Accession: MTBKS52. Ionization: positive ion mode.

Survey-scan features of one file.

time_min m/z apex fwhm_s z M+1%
14.27 182.185 1.1e1 7 - -
14.27 354.929 8.1e0 4 - -
14.27 711.460 3.1e1 5 - -
14.27 286.909 1.2e1 5 - -
14.28 140.996 4.7e1 19 - -
14.28 149.953 6.0e0 7 - -
14.29 142.987 2.3e1 5 - -
14.29 384.195 1.8e1 6 - -
14.29 102.128 7.1e0 14 - -
14.30 100.012 2.5e1 8 - -
14.30 117.960 1.6e1 7 - -
14.31 313.909 1.1e1 3 - -
14.31 746.539 9.1e0 4 - -
14.31 734.482 9.1e0 5 - -
14.31 646.608 6.1e0 4 - -
14.31 568.561 6.1e0 6 - -
14.32 145.955 3.2e1 9 - -
14.32 617.398 1.5e1 6 - -
14.33 101.067 1.9e1 5 - -
14.33 355.280 1.2e1 5 - -
14.33 638.649 7.1e0 6 - -
14.33 377.323 7.1e0 5 - -
14.34 186.978 4.1e1 9 - -
14.34 101.075 3.0e1 7 - -
14.34 114.016 1.5e1 7 - -
14.34 137.963 1.3e1 10 - -
14.34 408.364 1.1e1 9 - -
14.34 381.334 8.1e0 4 - -
14.34 113.521 7.1e0 5 - -
14.36 141.984 3.7e1 6 - -
14.36 256.909 1.0e1 5 - -
14.36 258.914 9.1e0 5 - -
14.36 672.633 7.1e0 3 - -
14.36 660.624 6.1e0 5 - -
14.37 154.974 1.2e1 4 - -
14.37 291.893 1.0e1 5 - -
14.37 102.091 6.1e0 3 - -
14.38 352.313 7.1e0 3 - -
14.38 686.622 7.1e0 4 - -
14.38 186.984 3.9e1 8 - -
